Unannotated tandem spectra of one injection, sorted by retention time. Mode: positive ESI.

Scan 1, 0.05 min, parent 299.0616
285.0278 100, 268.9963 36, 91.0576 23
283.0501 20, 73.0474 10, 93.0545 9
227.0409 9, 299.0603 8, 267.0182 6
225.0433 5, 284.0300 5, 163.0740 3

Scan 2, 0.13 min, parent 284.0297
269.9764 100, 269.9996 97, 91.0576 77
92.0573 29, 93.0546 26, 73.0473 25
263.9905 23, 102.0726 22, 95.0592 19
101.9460 19

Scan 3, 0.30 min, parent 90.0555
88.0047 100, 87.0046 69, 72.9377 49
57.9355 30, 55.0549 20, 72.0814 19
55.9352 8, 55.0186 6, 71.9299 6
90.0555 6, 84.9461 6, 77.9992 6
72.0449 5, 73.0846 5, 74.9382 5
73.0654 4

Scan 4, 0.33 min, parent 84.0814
84.0813 100, 56.0502 100, 53.0028 30
64.9980 13

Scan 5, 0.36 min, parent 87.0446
69.0706 100, 87.0446 64, 70.0658 23
59.0499 18, 55.0550 17, 56.9655 7
53.0029 7

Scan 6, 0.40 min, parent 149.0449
91.0579 100, 149.0446 52, 93.0374 45
73.0474 42, 121.0288 34, 75.0266 27
65.0392 13, 111.0449 10, 121.0645 9
121.0383 8, 135.1736 7

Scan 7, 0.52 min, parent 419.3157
71.0862 100, 149.0234 81, 57.0705 49
85.1017 46, 303.3352 5

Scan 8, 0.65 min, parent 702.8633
226.9514 100, 90.9771 67, 158.9641 59
362.9266 5

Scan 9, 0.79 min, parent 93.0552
57.0342 100, 91.0549 13, 75.0450 7

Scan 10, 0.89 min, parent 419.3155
71.0862 100, 149.0234 85, 57.0706 51
85.1017 49, 180.9044 15, 164.9297 6
74.0497 5, 365.6530 4, 136.0446 4
193.8468 4

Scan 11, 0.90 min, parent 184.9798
184.9798 100, 62.9823 27, 70.0657 15
74.0971 14, 166.9846 8

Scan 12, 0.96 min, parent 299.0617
299.0615 100, 180.9039 50, 285.0273 34
283.0291 25, 91.0576 16, 268.9967 9
281.0512 6, 189.1679 6, 212.0336 5

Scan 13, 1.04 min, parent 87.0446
69.0705 100, 87.0446 72, 59.0499 12
70.0658 9, 53.0029 6, 56.9655 6
55.0549 6, 67.0549 3

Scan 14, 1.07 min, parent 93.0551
57.0342 100, 91.0550 33, 53.0392 9
75.0447 9

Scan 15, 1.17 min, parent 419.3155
71.0862 100, 149.0234 84, 85.1018 56
57.0706 54, 279.8159 4, 195.9650 4

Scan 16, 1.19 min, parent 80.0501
80.0500 100, 53.0029 52, 53.9982 11
52.0187 6, 72.0783 6

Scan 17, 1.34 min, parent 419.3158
71.0862 100, 149.0235 98, 57.0706 61
85.1017 56, 303.3215 6, 277.9935 5
197.7911 4

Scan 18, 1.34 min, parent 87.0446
69.0705 100, 87.0446 66, 56.9655 12
59.0498 12, 70.0658 10, 55.0550 8
53.0030 5, 67.0549 3, 84.0157 3

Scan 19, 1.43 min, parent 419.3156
71.0861 100, 149.0235 98, 57.0706 52
85.1016 50

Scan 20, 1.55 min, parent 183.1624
74.0970 100, 116.9661 21, 170.9759 15
164.9839 14, 113.9637 9, 155.9743 9
126.9247 8, 152.9405 7, 142.9817 7
131.9738 6, 140.9827 5, 138.9244 5
80.9455 5, 57.0704 5, 146.9729 5
90.9035 4, 117.9663 4, 122.8411 4

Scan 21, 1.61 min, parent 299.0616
299.0620 100, 285.0289 31, 136.0622 27
137.0651 14, 283.0309 14, 268.9969 10
91.0582 6

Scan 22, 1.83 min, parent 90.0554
88.0048 100, 87.0044 52, 72.9377 47
57.9354 31, 71.9299 18, 72.0450 9
55.9352 8, 74.9944 6, 78.9304 6
56.9657 5

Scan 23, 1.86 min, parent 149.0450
91.0578 100, 149.0446 56, 73.0473 46
93.0372 44, 121.0286 38, 75.0265 36
65.0391 13, 121.0384 9, 66.0216 7

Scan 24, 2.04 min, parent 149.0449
91.0578 100, 149.0448 58, 93.0373 50
73.0474 41, 121.0289 41, 75.0267 32
65.0391 16, 121.0645 9, 121.0377 8
111.0453 7

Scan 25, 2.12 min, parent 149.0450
91.0580 100, 149.0450 50, 93.0374 46
73.0473 46, 121.0284 42, 75.0267 26
65.0393 15, 121.0387 15, 90.9473 9
109.0714 8, 137.8288 8, 124.0476 8
98.9582 8

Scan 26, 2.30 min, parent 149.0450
91.0578 100, 73.0473 48, 93.0372 45
149.0445 37, 121.0285 32, 75.0268 17
65.0392 12, 121.0385 10, 72.0452 9
115.9696 8, 102.0372 8

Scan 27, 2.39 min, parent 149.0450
91.0579 100, 149.0451 43, 73.0471 39
93.0371 39, 121.0290 34, 75.0266 28
121.0379 10

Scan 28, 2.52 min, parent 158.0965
158.0964 100, 125.0027 87, 97.0081 32
106.9923 18, 55.9351 14, 113.0601 11
72.0815 9, 146.9615 8, 128.9508 7
78.9976 7, 153.9558 5, 128.0705 4
116.0707 3, 90.9482 3, 72.9376 3

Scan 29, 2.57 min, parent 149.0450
91.0579 100, 93.0373 63, 73.0474 44
121.0285 44, 149.0444 40, 75.0267 25
121.0392 13, 65.0392 11, 90.9349 9

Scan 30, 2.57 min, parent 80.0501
80.0500 100, 53.0029 54, 53.9982 10
54.8148 5, 69.1650 5

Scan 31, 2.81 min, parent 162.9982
139.9821 100, 116.9663 49, 151.0181 42
97.0079 27, 80.9455 23, 145.0077 20
125.0027 9, 135.0232 9, 133.0074 9
137.0389 7, 78.9972 6, 98.9560 6
123.0238 3

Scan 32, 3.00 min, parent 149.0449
91.0579 100, 121.0290 44, 93.0374 43
73.0474 40, 149.0446 38, 65.0392 19
75.0267 17, 121.0379 8, 140.1023 6

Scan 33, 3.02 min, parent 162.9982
139.9821 100, 116.9665 52, 151.0181 39
97.0079 24, 145.0076 23, 80.9457 21
133.0078 9, 121.0651 8, 137.0389 8
125.0031 7, 135.0227 7, 111.0230 6
98.9560 6, 135.0805 4, 105.0697 4
51.9960 3, 135.0332 3, 105.0338 3

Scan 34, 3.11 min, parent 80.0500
80.0500 100, 53.0029 68, 53.9983 12
62.2153 5, 77.5580 5

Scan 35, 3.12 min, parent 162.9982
139.9822 100, 116.9663 51, 151.0182 45
97.0079 30, 80.9456 27, 145.0081 17
133.0073 10, 137.0389 10, 135.0227 9
125.0024 7, 121.0650 5, 98.9562 5
78.9976 5, 135.0804 4, 123.0801 4
123.0234 4, 105.0707 3, 125.0660 3

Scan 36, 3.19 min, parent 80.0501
80.0500 100, 53.0029 76, 53.9981 16
77.5557 6, 78.2267 5

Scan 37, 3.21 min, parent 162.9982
139.9823 100, 116.9663 45, 151.0182 39
97.0081 32, 80.9456 26, 145.0076 20
137.0388 10, 133.0078 9, 125.0025 7
121.0650 6, 98.9559 5, 105.0700 5
135.0237 4, 78.9972 4, 123.0226 4
135.0803 4, 55.9351 3

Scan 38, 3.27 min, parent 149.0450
91.0579 100, 93.0374 52, 149.0444 46
121.0285 44, 73.0474 41, 65.0393 19
75.0266 13, 121.0402 12

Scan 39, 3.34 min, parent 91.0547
91.0543 100, 88.0047 42, 89.0022 35
65.0393 23, 57.9354 15, 72.9375 15
73.0474 9, 59.9309 8

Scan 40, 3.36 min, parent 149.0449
91.0579 100, 149.0444 48, 93.0372 44
121.0290 39, 73.0473 34, 75.0268 32
65.0392 11

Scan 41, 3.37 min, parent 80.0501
80.0500 100, 53.0029 64, 53.9981 14
67.9901 5

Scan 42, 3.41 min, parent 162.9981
139.9822 100, 116.9663 51, 151.0181 33
97.0079 33, 80.9456 26, 145.0073 21
133.0077 12, 135.0231 8, 98.9560 8
137.0385 8, 125.0026 6, 135.0805 5
105.0702 5, 123.0231 4, 124.9761 4
105.0334 3, 123.0803 3

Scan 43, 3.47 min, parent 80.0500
80.0500 100, 53.0030 70, 53.9981 12
52.9283 5

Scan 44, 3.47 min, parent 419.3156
71.0862 100, 149.0233 85, 57.0706 51
85.1018 48

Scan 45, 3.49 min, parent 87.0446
69.0705 100, 87.0446 65, 56.9655 25
59.0499 13, 53.0029 7, 55.0549 7
75.0103 3, 70.0657 3

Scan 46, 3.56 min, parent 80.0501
80.0500 100, 53.0029 70, 53.9981 12
59.3612 5, 75.7570 5, 75.5709 4

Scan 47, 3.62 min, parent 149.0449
91.0579 100, 121.0285 45, 149.0442 45
93.0375 44, 73.0472 33, 75.0266 21
65.0390 19, 121.0389 17, 82.8876 8
138.9060 8

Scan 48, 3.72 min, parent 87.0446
69.0705 100, 87.0446 74, 56.9655 26
59.0499 14, 55.0549 9, 53.0029 7
84.0154 5, 67.0549 3, 70.0656 3

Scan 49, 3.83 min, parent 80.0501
80.0500 100, 53.0030 66, 53.9983 10
76.9137 5

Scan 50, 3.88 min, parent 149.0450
91.0578 100, 73.0474 42, 93.0374 39
121.0288 38, 149.0445 35, 75.0266 23
65.0393 12, 121.0376 10

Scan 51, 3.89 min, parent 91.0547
91.0545 100, 88.0048 42, 89.0025 30
65.0392 21, 57.9354 15, 59.9309 9
72.9376 8, 73.0475 5

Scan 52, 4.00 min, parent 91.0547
91.0543 100, 88.0047 48, 89.0025 36
65.0393 31, 57.9353 16, 72.9375 12
59.9307 11, 73.0471 8, 78.0573 4
73.1067 4

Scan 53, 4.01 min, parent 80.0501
80.0501 100, 53.0029 72, 53.9982 14
61.0226 5

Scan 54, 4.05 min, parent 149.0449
91.0578 100, 93.0370 46, 73.0474 40
121.0288 31, 149.0443 31, 75.0267 21
65.0392 10, 114.0732 7, 121.0644 6
133.0143 6, 120.8585 5

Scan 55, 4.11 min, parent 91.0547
91.0544 100, 88.0048 45, 89.0025 36
65.0394 23, 57.9354 19, 72.9377 9
73.0473 7, 59.9308 6, 75.9358 4

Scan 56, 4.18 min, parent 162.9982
139.9820 100, 116.9663 50, 151.0181 29
80.9456 27, 97.0080 25, 145.0076 14
133.0083 13, 98.9566 7, 137.0398 7
57.0707 6, 125.0026 5, 123.0813 4
89.0604 4, 55.0554 3, 135.0808 3
108.8838 3

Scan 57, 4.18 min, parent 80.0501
80.0501 100, 53.0029 64, 53.9982 10
64.5663 4

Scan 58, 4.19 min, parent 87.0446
69.0705 100, 87.0446 85, 56.9655 33
59.0499 17, 55.0549 10, 53.0028 9
84.0153 8, 67.0546 3

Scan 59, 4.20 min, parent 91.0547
91.0544 100, 88.0047 50, 89.0023 34
65.0392 27, 57.9353 14, 59.9308 11
72.9377 7, 73.0476 4, 55.0424 4

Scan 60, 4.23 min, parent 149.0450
91.0579 100, 73.0474 52, 121.0289 51
149.0450 50, 93.0370 47, 75.0266 19
65.0391 16, 121.0376 11, 63.8832 8

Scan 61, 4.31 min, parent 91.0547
91.0544 100, 88.0047 45, 89.0024 28
65.0393 25, 57.9355 18, 72.9377 8
55.0423 5, 59.9310 5, 63.0902 4

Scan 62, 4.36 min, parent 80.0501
80.0500 100, 53.0029 59, 53.9981 10
58.2999 4, 65.1906 4, 61.6928 4

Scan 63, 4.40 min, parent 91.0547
91.0544 100, 88.0047 44, 89.0024 31
65.0393 21, 57.9355 15, 59.9308 10
72.9377 7, 74.9384 5, 57.0318 3

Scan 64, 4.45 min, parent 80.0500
80.0500 100, 53.0029 64, 53.9981 10
72.1749 4

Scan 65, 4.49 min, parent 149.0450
91.0579 100, 149.0445 48, 93.0374 43
121.0291 39, 73.0473 33, 75.0268 14
115.9699 13, 65.0391 11, 121.0381 8
119.9804 7

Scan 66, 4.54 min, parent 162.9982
139.9822 100, 116.9665 53, 151.0182 32
80.9457 28, 97.0081 24, 145.0073 16
98.9561 11, 133.0080 10, 137.0392 8
135.0236 8, 125.0027 7, 57.0704 5
67.9418 4, 123.0239 3, 121.0655 3

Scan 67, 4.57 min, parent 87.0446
69.0705 100, 87.0446 80, 56.9655 34
59.0498 13, 55.0549 9, 53.0029 6
84.0156 6

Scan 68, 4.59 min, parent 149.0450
91.0579 100, 93.0373 52, 121.0284 51
149.0444 46, 73.0475 42, 75.0268 33
65.0392 16

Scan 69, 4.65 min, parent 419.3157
71.0862 100, 149.0235 81, 57.0706 52
85.1018 48, 218.8046 3, 208.1721 3
111.9452 3

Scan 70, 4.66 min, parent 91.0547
91.0544 100, 88.0047 48, 89.0023 39
65.0392 25, 57.9354 21, 72.9379 10
59.9309 9, 84.9464 6, 73.0474 6
55.0426 5

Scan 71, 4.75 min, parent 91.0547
91.0544 100, 88.0046 40, 89.0025 34
65.0391 25, 57.9355 15, 59.9310 9
72.9377 8, 73.0476 6, 76.9957 4
66.9003 4, 55.0424 4

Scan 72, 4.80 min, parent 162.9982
139.9821 100, 116.9664 50, 80.9456 31
151.0182 28, 97.0079 24, 145.0074 11
133.0073 9, 98.9562 8, 121.0651 8
137.0389 7, 125.0030 5, 123.0802 4
112.8806 3

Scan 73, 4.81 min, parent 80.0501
80.0500 100, 53.0029 64, 53.9981 13
68.8955 4

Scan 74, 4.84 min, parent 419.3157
71.0862 100, 149.0235 89, 85.1018 47
57.0706 47, 120.0800 4, 121.9840 4
135.9625 4, 142.0343 4, 66.9487 4

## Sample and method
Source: Escherichia coli
MS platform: Q Exactive HF
Preparation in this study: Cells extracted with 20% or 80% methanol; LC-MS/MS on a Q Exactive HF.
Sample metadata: extract: 80% methanol; genotype: wild type
Title: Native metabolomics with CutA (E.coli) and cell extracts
